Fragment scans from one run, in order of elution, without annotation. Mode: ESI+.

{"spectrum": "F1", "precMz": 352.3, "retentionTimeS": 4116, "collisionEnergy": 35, "data": {"184.0": 100,"166.0": 33,"214.2": 12,"334.3": 7,"333.7": 2,"182.0": 2,"310.9": 2,"256.3": 2,"254.3": 2,"185.0": 1,"169.8": 1,"291.0": 1}}

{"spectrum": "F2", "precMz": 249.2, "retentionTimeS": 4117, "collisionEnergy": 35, "data": {"172.9": 100,"114.9": 32,"231.0": 19,"116.9": 10,"174.9": 7,"193.1": 6,"100.9": 6,"221.0": 4,"189.0": 4,"203.1": 4,"205.0": 3,"133.0": 3,"137.1": 3,"208.0": 3,"191.1": 2,"148.9": 2,"165.1": 2,"95.0": 1,"108.9": 1,"158.9": 1,"148.0": 1,"179.1": 1,"134.8": 1,"130.2": 1,"229.0": 1,"133.9": 1,"177.4": 1}}

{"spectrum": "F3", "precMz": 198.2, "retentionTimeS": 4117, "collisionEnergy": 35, "data": {"96.8": 100,"83.0": 95,"121.0": 63,"107.0": 61,"180.0": 59,"80.8": 52,"93.0": 44,"95.0": 44,"110.9": 41,"68.9": 40,"128.0": 34,"114.0": 28,"71.9": 23,"78.9": 21,"163.1": 21,"66.8": 19,"99.9": 19,"125.0": 18,"156.0": 16,"85.9": 15,"135.0": 15,"109.1": 14,"139.1": 11,"142.1": 11,"124.0": 9,"70.9": 8,"85.1": 8,"152.0": 7,"110.0": 7,"170.1": 6,"181.2": 6,"138.0": 6,"95.9": 5,"90.9": 5,"84.0": 5,"99.1": 4}}

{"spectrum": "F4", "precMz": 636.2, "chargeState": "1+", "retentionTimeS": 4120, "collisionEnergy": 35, "data": {"455.1": 100,"355.2": 63,"427.1": 34,"282.1": 23,"266.0": 23,"309.2": 20,"417.4": 15,"617.9": 8,"329.1": 7,"608.2": 6,"456.8": 5,"619.2": 5,"237.9": 5,"339.2": 4,"606.1": 4,"248.1": 3,"474.2": 3,"591.1": 3,"293.0": 3,"205.2": 2,"413.3": 2,"337.1": 2,"265.0": 2,"473.5": 2,"399.1": 1,"590.1": 1,"600.5": 1,"308.1": 1,"554.5": 1,"464.4": 1,"280.9": 1}}

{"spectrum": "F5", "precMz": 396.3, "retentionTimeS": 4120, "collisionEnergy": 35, "data": {"276.3": 100,"277.2": 14,"378.3": 8,"379.3": 5,"354.3": 2,"396.4": 1}}

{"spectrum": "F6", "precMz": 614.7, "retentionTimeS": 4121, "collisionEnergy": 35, "data": {"596.9": 100,"589.2": 24,"480.1": 20,"416.1": 19,"554.2": 17,"571.5": 17,"452.2": 16,"573.6": 14,"477.2": 13,"570.2": 12,"527.2": 12,"453.4": 11,"487.4": 10,"568.7": 10,"369.1": 10,"585.6": 9,"384.3": 9,"366.8": 9,"352.1": 8,"322.2": 8,"569.5": 8,"519.0": 8,"510.5": 8,"215.5": 7,"478.4": 7,"580.6": 7,"578.8": 7,"307.2": 7,"482.2": 7,"582.9": 7,"500.3": 6,"541.1": 6,"230.1": 5,"497.4": 5,"266.1": 5,"417.2": 5}}

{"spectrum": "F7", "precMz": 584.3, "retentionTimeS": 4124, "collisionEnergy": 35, "data": {"297.1": 100,"298.1": 18,"565.3": 17,"299.1": 11,"566.3": 10,"269.2": 6,"539.3": 4,"540.5": 3,"209.1": 3,"237.1": 2,"300.1": 2,"510.3": 2,"238.1": 2,"285.2": 2,"210.1": 1,"524.4": 1,"567.3": 1,"555.4": 1,"253.2": 1,"511.4": 1,"270.2": 1,"279.1": 1,"271.2": 1,"461.3": 1}}

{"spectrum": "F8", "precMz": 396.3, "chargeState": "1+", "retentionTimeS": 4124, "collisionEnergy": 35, "data": {"276.3": 100,"277.3": 15,"378.3": 9,"379.3": 5,"354.3": 2}}

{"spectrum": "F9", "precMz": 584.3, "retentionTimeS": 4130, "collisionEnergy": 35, "data": {"297.1": 100,"298.1": 18,"565.3": 14,"299.2": 11,"566.3": 9,"269.2": 6,"539.3": 4,"540.4": 2,"237.1": 2,"209.1": 2,"300.1": 2,"253.1": 2,"555.4": 2,"210.1": 2,"567.3": 1,"510.3": 1,"271.2": 1,"461.3": 1,"524.4": 1,"523.5": 1}}

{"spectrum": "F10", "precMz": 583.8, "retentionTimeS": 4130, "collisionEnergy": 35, "data": {"297.2": 100,"565.3": 16,"298.1": 15,"299.2": 10,"566.3": 9,"269.1": 5,"539.3": 4,"209.1": 2,"237.1": 2,"253.2": 2,"300.3": 2,"540.3": 2,"510.4": 2,"555.4": 2,"524.3": 1,"285.3": 1,"523.5": 1,"271.1": 1,"238.1": 1,"279.2": 1}}

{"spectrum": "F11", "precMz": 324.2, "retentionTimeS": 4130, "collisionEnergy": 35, "data": {"268.1": 100,"212.1": 4,"222.1": 4,"306.3": 1}}

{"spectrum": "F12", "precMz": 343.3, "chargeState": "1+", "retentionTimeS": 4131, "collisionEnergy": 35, "data": {"325.3": 100,"307.3": 4,"247.2": 2}}

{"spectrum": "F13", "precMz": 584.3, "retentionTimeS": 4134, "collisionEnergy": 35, "data": {"297.1": 100,"565.3": 17,"298.1": 16,"299.2": 10,"566.3": 8,"539.3": 5,"269.1": 4,"209.1": 3,"540.3": 2,"524.3": 2,"510.3": 2,"237.1": 2,"300.2": 2,"567.3": 2,"253.1": 2,"555.3": 1,"523.2": 1,"271.1": 1,"287.2": 1,"270.2": 1,"251.0": 1,"210.1": 1,"285.1": 1}}

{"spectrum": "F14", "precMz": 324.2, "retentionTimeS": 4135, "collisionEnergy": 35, "data": {"268.1": 100,"212.0": 4,"222.1": 2,"306.1": 1}}

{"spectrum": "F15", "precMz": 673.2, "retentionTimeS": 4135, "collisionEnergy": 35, "data": {"511.4": 100,"655.0": 64,"568.2": 16,"473.0": 15,"587.2": 14,"567.4": 13,"464.1": 11,"634.8": 11,"499.2": 10,"631.7": 10,"610.1": 9,"359.2": 9,"584.5": 8,"549.5": 8,"377.1": 8,"551.1": 8,"293.3": 7,"656.4": 7,"415.3": 7,"492.1": 7,"637.4": 7,"375.4": 6,"349.5": 5,"318.0": 5,"448.7": 5,"253.1": 5,"436.5": 5,"576.4": 5,"641.5": 5,"374.1": 5,"492.9": 5,"625.6": 4,"519.6": 4,"466.3": 3,"416.8": 3,"490.8": 3}}

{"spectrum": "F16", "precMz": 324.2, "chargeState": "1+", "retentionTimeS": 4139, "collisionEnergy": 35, "data": {"268.2": 100,"212.0": 3,"306.1": 1}}

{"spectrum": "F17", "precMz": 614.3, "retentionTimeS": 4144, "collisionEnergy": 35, "data": {"596.3": 100,"597.8": 63,"568.2": 35,"478.0": 32,"506.3": 31,"198.3": 31,"342.1": 31,"452.3": 28,"273.1": 23,"308.1": 23,"430.2": 23,"565.5": 22,"554.1": 21,"309.2": 21,"272.1": 21,"277.2": 20,"434.3": 16,"356.9": 16,"353.2": 16,"298.6": 15,"379.5": 14,"493.1": 13,"585.8": 13,"566.3": 11,"279.8": 11,"600.2": 11,"299.8": 10,"390.0": 10,"570.0": 9,"544.2": 9,"376.1": 8,"290.8": 8,"465.2": 8,"580.3": 8,"454.0": 7,"494.3": 7}}

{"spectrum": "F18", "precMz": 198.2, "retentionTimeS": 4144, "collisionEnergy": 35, "data": {"82.9": 100,"96.9": 85,"94.9": 53,"80.8": 47,"180.0": 46,"93.0": 45,"106.9": 44,"121.0": 42,"68.8": 41,"111.0": 32,"114.0": 28,"100.0": 26,"128.1": 24,"78.9": 21,"86.0": 16,"125.0": 16,"170.1": 14,"181.0": 13,"66.8": 12,"142.1": 12,"70.9": 11,"84.8": 11,"139.0": 10,"138.1": 10,"71.8": 10,"156.1": 10,"163.0": 10,"152.0": 8,"123.0": 7,"135.1": 7,"110.2": 6,"109.0": 6,"154.1": 5,"99.2": 4,"127.5": 4,"95.9": 4}}

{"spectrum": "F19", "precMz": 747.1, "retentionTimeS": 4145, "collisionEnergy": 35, "data": {"714.5": 100,"703.2": 69,"728.6": 63,"584.2": 47,"704.2": 37,"547.1": 36,"729.4": 35,"473.4": 35,"684.9": 30,"688.7": 25,"669.0": 24,"307.4": 23,"611.4": 22,"724.8": 21,"687.6": 21,"239.0": 20,"587.1": 20,"620.8": 19,"570.2": 18,"625.3": 18,"264.9": 16,"366.9": 16,"315.2": 16,"485.5": 16,"283.1": 16,"423.5": 15,"457.3": 15,"737.7": 15,"701.2": 14,"567.2": 14,"718.3": 14,"599.1": 13,"710.1": 11,"461.1": 11,"699.8": 10,"708.1": 10}}

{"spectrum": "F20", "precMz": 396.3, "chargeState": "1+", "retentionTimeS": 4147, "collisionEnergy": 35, "data": {"298.2": 100,"378.2": 13,"280.3": 10,"379.2": 9,"276.3": 3,"377.3": 3,"263.4": 2,"262.3": 1,"251.2": 1,"396.0": 1,"305.7": 1,"360.7": 1}}

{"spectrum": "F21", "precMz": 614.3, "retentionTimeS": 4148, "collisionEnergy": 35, "data": {"595.9": 100,"597.4": 66,"604.7": 46,"596.6": 42,"584.3": 39,"582.0": 38,"554.1": 35,"567.9": 34,"305.3": 33,"569.9": 33,"313.9": 29,"425.4": 26,"357.1": 24,"429.3": 23,"577.8": 20,"369.5": 18,"421.1": 16,"581.2": 15,"471.2": 15,"530.2": 13,"533.3": 12,"361.4": 12,"453.5": 12,"416.4": 11,"307.2": 11,"405.6": 10,"294.1": 10,"455.5": 10,"331.3": 9,"434.1": 9,"308.1": 9,"313.2": 9,"448.4": 7,"397.4": 6,"481.9": 6,"308.9": 6}}

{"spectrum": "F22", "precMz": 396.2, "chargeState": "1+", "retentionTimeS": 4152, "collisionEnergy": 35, "data": {"298.3": 100,"378.3": 9,"280.3": 8,"379.3": 4,"377.5": 3,"276.1": 3,"262.2": 2,"306.0": 2,"245.2": 1,"350.2": 1,"281.2": 1,"263.2": 1,"335.9": 1,"242.3": 1}}

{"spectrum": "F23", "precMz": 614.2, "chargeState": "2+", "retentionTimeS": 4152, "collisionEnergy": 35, "data": {"596.3": 100,"221.1": 38,"434.3": 36,"309.7": 31,"767.1": 28,"565.8": 25,"583.7": 23,"433.1": 20,"518.2": 19,"468.3": 14,"501.5": 14,"577.8": 14,"553.4": 14,"519.3": 14,"465.3": 14,"547.0": 14,"439.1": 14,"399.4": 13,"491.2": 13,"301.2": 12,"597.3": 12,"503.4": 12,"385.5": 12,"252.9": 11,"319.4": 11,"582.1": 11,"328.5": 10,"452.6": 10,"341.2": 10,"573.2": 9,"437.2": 9,"327.1": 9,"554.5": 8,"469.2": 8,"530.4": 8,"555.4": 8}}

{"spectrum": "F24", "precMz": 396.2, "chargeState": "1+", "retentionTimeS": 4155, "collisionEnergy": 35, "data": {"298.3": 100,"280.2": 14,"378.1": 14,"379.2": 5,"276.2": 3,"360.2": 2,"262.3": 2,"365.9": 1,"336.4": 1,"245.3": 1,"263.3": 1,"242.2": 1}}

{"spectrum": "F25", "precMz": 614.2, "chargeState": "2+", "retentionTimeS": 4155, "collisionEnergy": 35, "data": {"596.3": 100,"415.5": 39,"476.4": 39,"568.0": 35,"488.2": 34,"384.6": 32,"597.2": 31,"417.2": 30,"548.6": 27,"552.5": 27,"601.9": 25,"595.3": 24,"375.0": 24,"568.8": 24,"290.1": 24,"633.0": 22,"953.4": 21,"212.1": 21,"385.3": 20,"554.3": 20,"570.3": 20,"320.2": 20,"273.1": 19,"518.4": 16,"474.4": 15,"798.5": 13,"279.1": 13,"349.1": 12,"397.3": 12,"220.9": 11,"342.4": 11,"185.0": 11,"353.3": 11,"306.3": 10,"524.3": 10,"343.0": 10}}

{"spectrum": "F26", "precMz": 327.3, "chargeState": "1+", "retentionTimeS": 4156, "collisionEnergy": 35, "data": {"310.2": 100,"292.2": 8,"311.2": 8,"282.2": 6,"218.1": 5,"293.2": 4,"266.2": 3,"249.3": 3,"297.1": 2,"214.1": 2,"247.7": 2,"198.1": 2,"281.0": 2,"250.2": 2,"271.0": 2,"228.2": 2,"246.3": 2,"200.2": 2,"216.0": 2,"240.2": 2,"283.3": 2,"142.9": 2,"227.0": 2,"257.2": 2,"177.1": 2,"296.3": 2,"222.2": 2,"319.4": 2,"166.0": 1,"274.4": 1,"286.5": 1,"230.2": 1,"268.1": 1,"314.3": 1,"265.0": 1,"204.1": 1}}

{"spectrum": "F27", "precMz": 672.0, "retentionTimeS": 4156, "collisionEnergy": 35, "data": {"567.1": 100,"654.3": 84,"653.3": 66,"611.3": 45,"499.4": 31,"473.3": 28,"655.4": 26,"457.6": 25,"642.9": 22,"519.4": 19,"423.3": 18,"642.1": 17,"455.3": 16,"635.8": 16,"626.8": 16,"209.1": 15,"626.0": 15,"453.2": 15,"295.2": 15,"422.4": 15,"578.0": 14,"585.2": 14,"510.2": 14,"459.1": 14,"479.2": 13,"450.1": 13,"570.8": 13,"509.4": 13,"371.4": 13,"427.0": 13,"244.0": 12,"336.9": 12,"203.9": 11,"312.2": 11,"324.3": 11,"440.0": 10}}

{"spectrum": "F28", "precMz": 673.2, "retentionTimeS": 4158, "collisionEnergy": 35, "data": {"655.3": 100,"636.8": 60,"568.3": 57,"511.4": 41,"284.2": 19,"613.5": 19,"656.1": 19,"345.1": 17,"495.2": 16,"523.0": 15,"604.6": 15,"459.2": 15,"530.0": 14,"624.4": 14,"591.9": 13,"644.6": 12,"383.2": 11,"487.1": 11,"554.3": 10,"463.0": 9,"612.3": 9,"539.0": 9,"547.1": 9,"308.6": 8,"311.4": 8,"439.0": 8,"550.7": 8,"361.0": 8,"641.3": 8,"381.0": 7,"627.6": 7,"243.7": 7,"475.2": 6,"365.2": 5,"237.2": 5,"440.3": 5}}

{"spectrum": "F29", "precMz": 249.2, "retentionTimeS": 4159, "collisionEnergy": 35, "data": {"172.9": 100,"114.8": 28,"231.1": 27,"116.9": 13,"203.1": 5,"175.1": 5,"100.8": 4,"193.1": 4,"221.2": 4,"187.2": 3,"208.0": 2,"189.1": 2,"206.9": 2,"213.2": 2,"205.0": 2,"174.5": 2,"219.0": 2,"159.0": 2,"132.8": 2,"122.9": 1,"179.1": 1,"232.1": 1,"94.9": 1,"149.6": 1,"190.8": 1}}

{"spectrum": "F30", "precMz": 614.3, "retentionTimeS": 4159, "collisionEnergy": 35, "data": {"596.2": 100,"434.3": 89,"577.9": 81,"568.3": 57,"305.2": 54,"605.6": 51,"509.3": 49,"456.6": 46,"597.0": 41,"594.7": 37,"491.1": 36,"570.3": 34,"571.0": 33,"524.3": 33,"523.6": 31,"358.6": 31,"415.4": 30,"307.4": 28,"265.0": 27,"554.7": 26,"349.1": 22,"349.8": 19,"216.2": 18,"484.2": 18,"397.2": 17,"552.5": 16,"542.4": 15,"567.3": 14,"585.9": 13,"308.9": 13,"479.9": 13,"404.8": 12,"238.2": 12,"323.0": 12,"339.1": 11,"286.3": 11}}

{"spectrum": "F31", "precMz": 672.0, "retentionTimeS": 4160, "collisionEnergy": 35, "data": {"567.2": 100,"566.1": 32,"653.3": 29,"654.7": 24,"497.7": 24,"605.6": 21,"556.4": 20,"541.1": 18,"510.2": 18,"481.0": 17,"295.2": 16,"612.3": 15,"485.4": 14,"385.2": 13,"585.2": 11,"613.9": 11,"266.3": 11,"457.5": 11,"373.5": 11,"370.5": 11,"627.4": 11,"436.9": 10,"634.1": 9,"455.1": 8,"490.6": 8,"589.6": 8,"369.2": 8,"407.1": 7,"536.2": 7,"611.5": 7,"549.4": 7,"419.3": 7,"607.1": 6,"499.2": 6,"357.4": 6,"525.4": 6}}

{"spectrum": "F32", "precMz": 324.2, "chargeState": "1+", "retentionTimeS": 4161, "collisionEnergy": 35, "data": {"268.1": 100,"212.1": 3,"306.2": 2}}

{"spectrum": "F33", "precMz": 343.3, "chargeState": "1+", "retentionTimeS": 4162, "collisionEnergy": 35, "data": {"325.2": 100,"307.3": 4,"240.3": 1,"269.1": 1,"326.0": 1}}

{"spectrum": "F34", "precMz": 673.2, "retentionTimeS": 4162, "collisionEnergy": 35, "data": {"655.0": 100,"614.2": 63,"543.5": 51,"609.3": 42,"384.2": 33,"511.5": 31,"636.7": 30,"637.4": 29,"314.1": 27,"656.3": 26,"642.6": 24,"255.3": 23,"493.1": 22,"613.4": 21,"489.3": 19,"568.6": 18,"265.9": 17,"416.9": 16,"305.3": 16,"320.8": 14,"453.3": 13,"381.6": 13,"475.0": 12,"628.7": 12,"403.2": 11,"325.1": 11,"422.3": 11,"301.2": 11,"595.1": 11,"567.7": 10,"551.2": 9,"327.0": 9,"594.3": 9,"267.1": 8,"256.8": 8,"512.3": 6}}

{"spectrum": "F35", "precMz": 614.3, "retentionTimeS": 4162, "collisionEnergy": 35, "data": {"596.3": 100,"599.7": 63,"349.2": 57,"608.5": 48,"265.2": 36,"510.6": 34,"365.6": 32,"368.0": 31,"549.9": 30,"352.2": 30,"567.6": 27,"429.0": 27,"464.2": 24,"323.2": 23,"556.2": 22,"573.9": 22,"426.2": 21,"441.5": 20,"540.2": 19,"283.2": 18,"450.8": 18,"301.1": 18,"415.4": 17,"232.1": 17,"452.6": 14,"370.4": 13,"554.4": 13,"372.2": 11,"210.4": 10,"321.3": 10,"371.0": 10,"570.3": 10,"578.1": 10,"586.0": 9,"290.3": 9,"306.3": 7}}

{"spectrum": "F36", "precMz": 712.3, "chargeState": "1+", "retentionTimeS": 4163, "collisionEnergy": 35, "data": {"384.1": 100,"356.2": 45,"503.3": 26,"211.1": 20,"239.0": 19,"417.3": 15,"684.2": 13,"549.2": 13,"340.3": 10,"694.2": 7,"266.1": 6,"531.2": 6,"227.2": 3,"666.1": 3,"357.8": 3,"668.6": 3,"646.2": 3,"667.5": 3,"565.4": 2,"513.2": 2,"268.2": 2,"682.7": 2,"569.6": 2,"553.4": 2,"240.1": 2,"550.3": 2,"313.0": 1,"301.1": 1,"595.3": 1,"283.1": 1,"677.4": 1,"545.5": 1,"358.5": 1,"208.0": 1,"567.0": 1,"675.7": 1}}

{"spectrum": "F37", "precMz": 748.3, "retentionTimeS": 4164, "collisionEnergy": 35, "data": {"730.2": 100,"634.0": 46,"661.2": 19,"355.1": 13,"713.5": 6,"229.0": 6,"616.2": 5,"703.4": 4,"453.0": 4,"712.6": 4,"376.3": 4,"309.2": 3,"590.2": 3,"549.3": 3,"626.3": 3,"701.9": 2,"685.4": 2,"441.3": 2,"729.0": 2,"730.9": 2,"585.4": 2,"279.8": 2,"501.6": 2,"424.8": 2,"648.6": 2,"668.5": 2,"457.0": 2,"654.5": 2,"570.0": 2,"353.3": 1,"657.4": 1,"497.1": 1,"384.3": 1,"257.3": 1,"596.6": 1,"548.1": 1}}

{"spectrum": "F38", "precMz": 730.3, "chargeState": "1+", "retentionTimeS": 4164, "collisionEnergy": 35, "data": {"229.1": 100,"712.2": 36,"549.2": 36,"376.2": 22,"702.4": 15,"502.4": 14,"355.0": 13,"384.3": 8,"293.1": 7,"417.3": 7,"590.2": 7,"402.0": 6,"616.3": 5,"500.1": 5,"693.9": 4,"350.9": 3,"684.2": 3,"241.1": 3,"231.0": 3,"329.0": 3,"583.0": 2,"520.9": 2,"562.0": 2,"681.6": 2,"666.9": 2,"455.2": 2,"545.3": 2,"639.1": 2,"239.2": 2,"381.3": 2,"581.9": 2,"700.8": 2,"309.2": 2,"374.5": 2,"521.5": 2,"407.1": 2}}

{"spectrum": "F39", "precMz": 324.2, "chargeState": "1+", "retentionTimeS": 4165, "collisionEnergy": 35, "data": {"268.1": 100,"212.1": 3,"306.3": 2}}

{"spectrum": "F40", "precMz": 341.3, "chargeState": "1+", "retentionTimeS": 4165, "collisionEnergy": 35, "data": {"325.2": 100,"307.2": 4,"240.3": 1,"247.2": 1}}

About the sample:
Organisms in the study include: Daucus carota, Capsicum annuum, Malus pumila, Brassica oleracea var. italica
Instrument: LTQ-FT (Thermo Fisher Scientific)
This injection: isolate: KDRI2022_SE62_KP009; organism: Capsicum annuum; tissue: fruit
Data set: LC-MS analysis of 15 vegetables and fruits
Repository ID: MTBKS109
